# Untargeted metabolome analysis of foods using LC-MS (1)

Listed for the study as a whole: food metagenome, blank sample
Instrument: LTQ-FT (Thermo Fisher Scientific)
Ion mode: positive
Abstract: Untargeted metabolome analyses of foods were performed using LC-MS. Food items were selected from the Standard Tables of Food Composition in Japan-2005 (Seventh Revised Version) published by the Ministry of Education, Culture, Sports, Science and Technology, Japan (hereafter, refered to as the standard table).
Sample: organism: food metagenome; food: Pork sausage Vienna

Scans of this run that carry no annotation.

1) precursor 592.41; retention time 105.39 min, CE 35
main peaks, >20% | 336.1637
other peaks, <20% | 198.0661 252.2229 280.2351 294.9414 334.1443 538.8542 580.8233 583.3741

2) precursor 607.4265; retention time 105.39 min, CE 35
main peaks, >20% | 184.0992 471.6618 558.8132 565.8058 566.5729 584.1412
other peaks, <20% | 351.1066 456.0842 467.5060 477.7676

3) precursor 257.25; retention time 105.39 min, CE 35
main peaks, >20% | 116.9656 173.0601 177.1699 187.0127 215.7609
other peaks, <20% | 131.0574 159.1990 163.1711 201.1665 238.9973

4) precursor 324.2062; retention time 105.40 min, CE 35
main peaks, >20% | 268.2396

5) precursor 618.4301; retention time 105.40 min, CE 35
main peaks, >20% | 334.2346 335.4164 336.1917 576.3228
other peaks, <20% | 294.2679 448.2378 577.1143 584.1147 595.9156 608.7256

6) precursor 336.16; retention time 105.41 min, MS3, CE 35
main peaks, >20% | 198.2207 225.8885 237.8943 240.0483 252.0307 266.0224 280.1250 292.0001
other peaks, <20% | 183.8122 288.3774

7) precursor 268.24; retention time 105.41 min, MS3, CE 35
main peaks, >20% | 212.0236

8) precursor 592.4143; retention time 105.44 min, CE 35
main peaks, >20% | 336.1953
other peaks, <20% | 238.1687 308.2094 334.2772 458.2896 542.1292 574.9385 584.3935

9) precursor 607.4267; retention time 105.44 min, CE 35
main peaks, >20% | 310.2661 566.3640 583.8690
other peaks, <20% | 546.8406 560.6712 570.6570 578.5337 582.7424

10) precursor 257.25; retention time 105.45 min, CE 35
main peaks, >20% | 102.9046 180.9545 187.0314 209.2673 215.1165 237.0572 245.7588
other peaks, <20% | 131.1270 162.0682 220.9004

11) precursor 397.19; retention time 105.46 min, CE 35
main peaks, >20% | 310.1523 356.0177
other peaks, <20% | 277.0774 337.1821 338.1968 373.8374 374.9883 378.7677 383.9633 391.7337

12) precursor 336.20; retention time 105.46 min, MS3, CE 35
main peaks, >20% | 212.0461 226.0107 238.1677 252.1509 264.0109 266.1474 280.2436 294.1391 317.6913 320.3839

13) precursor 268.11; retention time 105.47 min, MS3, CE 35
main peaks, >20% | 212.0729
other peaks, <20% | 252.1542

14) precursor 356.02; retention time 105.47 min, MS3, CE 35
main peaks, >20% | 310.2003
other peaks, <20% | 240.1786 254.2624 293.8865 328.9676

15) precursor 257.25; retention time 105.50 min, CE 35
main peaks, >20% | 97.0450 103.0350 108.8797 173.0268 187.0610 212.0580 216.0261 228.8370 240.1161 243.8722

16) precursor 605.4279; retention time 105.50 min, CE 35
main peaks, >20% | 310.1288 566.2104 578.6287
other peaks, <20% | 252.2298 349.9976 524.7529 533.8923 572.1310 580.8267 583.8060

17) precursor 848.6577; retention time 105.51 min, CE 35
main peaks, >20% | 609.6832 726.7006 753.4949 759.5215 787.7295 790.3742 801.9102 802.5156 830.9755 839.6074

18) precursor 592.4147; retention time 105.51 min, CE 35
main peaks, >20% | 315.2496 336.1985 337.0383 464.0049 518.7283 519.5312 544.9227 548.7906 575.1213 583.6520

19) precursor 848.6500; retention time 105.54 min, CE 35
main peaks, >20% | 774.3060 784.3188 807.6947 816.7446 828.3470
other peaks, <20% | 591.9763 617.8788 751.6378 802.0056 830.9583

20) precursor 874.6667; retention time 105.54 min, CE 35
main peaks, >20% | 483.1542 618.0939 619.2604 622.0090 636.4663 744.3951 792.0906 821.7107 860.6677

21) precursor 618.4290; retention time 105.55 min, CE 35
main peaks, >20% | 336.2651 489.9186 498.9331 577.7455 579.1923 590.3511 591.5539 594.4110 599.7355
other peaks, <20% | 528.0112

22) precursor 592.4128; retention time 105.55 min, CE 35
main peaks, >20% | 336.2538 337.2673
other peaks, <20% | 280.0427 334.3304 485.1544 546.8581 557.2092 561.1045 583.5978 584.2625

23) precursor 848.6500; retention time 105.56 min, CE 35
main peaks, >20% | 223.6565 243.1300 654.4889 822.3649

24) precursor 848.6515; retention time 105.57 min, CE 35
main peaks, >20% | 293.2794 406.0015 467.4960 548.0240 592.3283 667.6469 679.0359 744.9847 802.7595
other peaks, <20% | 831.0356

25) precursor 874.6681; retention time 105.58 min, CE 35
main peaks, >20% | 336.1683 420.8025 592.4485 608.1810 836.5308 852.4692
other peaks, <20% | 334.1469 504.2571 566.7953 838.8465

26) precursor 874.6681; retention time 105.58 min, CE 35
main peaks, >20% | 785.5034 857.5161
other peaks, <20% | 577.8776 631.7694 801.2358 849.5120

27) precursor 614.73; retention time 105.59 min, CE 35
main peaks, >20% | 540.7755 574.0033 593.2211
other peaks, <20% | 358.0327 408.4152 522.5309 554.8575 558.5964

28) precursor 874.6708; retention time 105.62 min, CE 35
main peaks, >20% | 565.1768 619.2585 673.1956 771.0699 784.6136 786.8276 829.3066 842.9824 848.4412 851.5266

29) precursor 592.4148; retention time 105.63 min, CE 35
main peaks, >20% | 336.1767 337.2810 517.4654
other peaks, <20% | 252.1077 463.7147 518.7344 557.3745 565.0291 578.3956 581.1417

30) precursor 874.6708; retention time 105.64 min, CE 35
main peaks, >20% | 333.4756 785.4343 802.5777 815.1238

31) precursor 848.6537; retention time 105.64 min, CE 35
main peaks, >20% | 370.2706 739.3232 759.8801 794.6525 805.0880 809.2925 816.9212 821.4586 831.3033 832.0914

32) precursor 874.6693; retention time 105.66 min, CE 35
main peaks, >20% | 733.4069 794.8461 828.9900

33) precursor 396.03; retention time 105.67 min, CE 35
main peaks, >20% | 233.9552 276.0500 305.9805 336.0492 338.2607 354.9088 356.0089 373.8433 378.1093
other peaks, <20% | 336.9785

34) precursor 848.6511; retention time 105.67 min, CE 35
main peaks, >20% | 538.8984 734.1345 758.4686 775.6976 794.7808 813.7692 831.4459 834.3480 840.2670
other peaks, <20% | 610.2602

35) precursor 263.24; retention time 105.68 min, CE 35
main peaks, >20% | 172.8255 190.8319 218.9366 245.1926 246.1365
other peaks, <20% | 163.0592 189.1284 216.8727 235.0710 253.8721

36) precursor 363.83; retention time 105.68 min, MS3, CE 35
main peaks, >20% | 318.8911 319.8707
other peaks, <20% | 291.7104 331.4395

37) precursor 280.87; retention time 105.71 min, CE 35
main peaks, >20% | 262.8016 265.0447
other peaks, <20% | 167.0769 237.0131 238.8327 240.2540 240.9775 249.0925 252.1898 278.7372

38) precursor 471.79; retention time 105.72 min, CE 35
main peaks, >20% | 345.8855 430.1559 434.0901 446.2951 451.4651 457.7166 462.7917
other peaks, <20% | 365.0036 449.7831 456.2845

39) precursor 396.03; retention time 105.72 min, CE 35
main peaks, >20% | 233.8722 276.0185 336.1486 338.0747 355.7711 367.9270 378.0751
other peaks, <20% | 215.9095 305.8811 336.8221

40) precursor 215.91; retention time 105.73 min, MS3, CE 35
main peaks, >20% | 157.9170 169.9426 186.9269 197.9131
other peaks, <20% | 141.9174 185.9242 187.9197

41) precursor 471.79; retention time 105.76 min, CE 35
main peaks, >20% | 218.1832 372.8451 418.4250 439.8513 447.7359 452.7366 453.9844 462.3306
other peaks, <20% | 427.2379 431.1071

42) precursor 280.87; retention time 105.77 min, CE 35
main peaks, >20% | 262.9106 265.0150
other peaks, <20% | 251.9553 257.0713 269.2715 272.3391

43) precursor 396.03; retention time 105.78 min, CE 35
main peaks, >20% | 233.8878 276.1389 334.7274 336.2119 338.2772 355.8561 378.1422
other peaks, <20% | 294.0013 315.8480 375.9614

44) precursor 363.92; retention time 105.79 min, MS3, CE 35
main peaks, >20% | 188.2464 318.8242 319.8479
other peaks, <20% | 273.9182 291.7547

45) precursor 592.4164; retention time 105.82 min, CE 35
main peaks, >20% | 336.1407 563.0803 583.1679
other peaks, <20% | 266.0446 332.1221 457.3718 547.0217 571.6867 572.6138 573.8683

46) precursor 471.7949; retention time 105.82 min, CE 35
main peaks, >20% | 218.0996 409.8956 430.2771 440.4096 450.8067 453.8170 457.1402 457.8761 462.5430 466.8742

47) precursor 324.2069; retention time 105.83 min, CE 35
main peaks, >20% | 268.2426
other peaks, <20% | 211.9615 308.1125 310.8796

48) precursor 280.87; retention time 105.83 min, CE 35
main peaks, >20% | 263.0000 264.8487
other peaks, <20% | 221.0636 249.0817 258.0834 260.8468

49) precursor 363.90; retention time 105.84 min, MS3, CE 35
main peaks, >20% | 318.8306 319.7975
other peaks, <20% | 273.9940 291.8213

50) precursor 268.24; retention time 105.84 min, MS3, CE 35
main peaks, >20% | 212.1333

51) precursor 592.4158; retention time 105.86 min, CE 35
main peaks, >20% | 336.2560
other peaks, <20% | 238.0369 334.9551 479.9390 502.7919 533.9077 536.3904 539.3749 545.7941 574.4993

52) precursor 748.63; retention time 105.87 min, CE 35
main peaks, >20% | 377.0424 629.4275 705.6607 722.2250

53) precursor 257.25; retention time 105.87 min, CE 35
main peaks, >20% | 102.8799 111.0826 159.0529 173.1347 210.9454 215.1084 215.9227 216.7735 228.9177 248.0120

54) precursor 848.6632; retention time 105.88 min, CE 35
main peaks, >20% | 486.1807 646.4652 656.2393 835.1426

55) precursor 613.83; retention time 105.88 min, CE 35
main peaks, >20% | 335.3079 510.3837 523.6230 555.7975 561.5275 568.7376 576.2510
other peaks, <20% | 190.1299 548.4504 595.4485

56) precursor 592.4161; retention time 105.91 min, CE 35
main peaks, >20% | 319.0923

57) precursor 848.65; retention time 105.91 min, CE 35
main peaks, >20% | 419.3474 504.0023
other peaks, <20% | 751.0532

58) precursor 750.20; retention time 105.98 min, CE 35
main peaks, >20% | 718.0533

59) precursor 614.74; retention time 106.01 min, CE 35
main peaks, >20% | 293.0538 334.6029 428.2173

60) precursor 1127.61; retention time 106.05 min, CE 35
main peaks, >20% | 547.4344

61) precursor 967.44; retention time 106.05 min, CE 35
main peaks, >20% | 368.0004

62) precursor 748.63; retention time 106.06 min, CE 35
main peaks, >20% | 256.7797 488.4626

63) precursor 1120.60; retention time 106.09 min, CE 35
main peaks, >20% | 768.1793

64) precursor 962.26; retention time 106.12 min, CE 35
main peaks, >20% | 805.7264

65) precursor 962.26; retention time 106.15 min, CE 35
main peaks, >20% | 962.1537

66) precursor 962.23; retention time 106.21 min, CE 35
main peaks, >20% | 381.3472

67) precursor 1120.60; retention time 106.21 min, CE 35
main peaks, >20% | 300.8806 413.2766 477.4369 603.3954 1103.6520

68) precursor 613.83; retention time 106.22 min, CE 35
main peaks, >20% | 392.6155

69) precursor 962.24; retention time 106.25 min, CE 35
main peaks, >20% | 262.4659

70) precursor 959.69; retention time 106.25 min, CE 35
main peaks, >20% | 429.5358 453.0957 473.6893 565.2276

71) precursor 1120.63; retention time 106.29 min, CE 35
main peaks, >20% | 946.0369

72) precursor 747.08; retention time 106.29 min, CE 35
main peaks, >20% | 314.9562

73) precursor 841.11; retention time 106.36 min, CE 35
main peaks, >20% | 275.7305 731.9227

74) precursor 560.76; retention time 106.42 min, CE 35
main peaks, >20% | 196.0440 253.1298

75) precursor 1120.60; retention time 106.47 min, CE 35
main peaks, >20% | 468.2588

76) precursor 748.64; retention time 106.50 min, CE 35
main peaks, >20% | 354.9789

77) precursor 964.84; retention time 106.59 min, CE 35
main peaks, >20% | 378.6688

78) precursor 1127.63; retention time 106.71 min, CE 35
main peaks, >20% | 658.4853 844.4086
other peaks, <20% | 413.3845

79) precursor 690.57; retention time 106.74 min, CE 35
main peaks, >20% | 439.3323 451.9563

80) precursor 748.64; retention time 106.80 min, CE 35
main peaks, >20% | 318.0748

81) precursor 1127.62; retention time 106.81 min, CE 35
main peaks, >20% | 685.0330 1098.5266

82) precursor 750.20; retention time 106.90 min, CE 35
main peaks, >20% | 310.1378 691.7048
other peaks, <20% | 353.6491

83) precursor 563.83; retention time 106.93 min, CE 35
main peaks, >20% | 240.9202 412.7219
other peaks, <20% | 147.0847

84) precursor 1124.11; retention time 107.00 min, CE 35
main peaks, >20% | 479.9639 564.5221
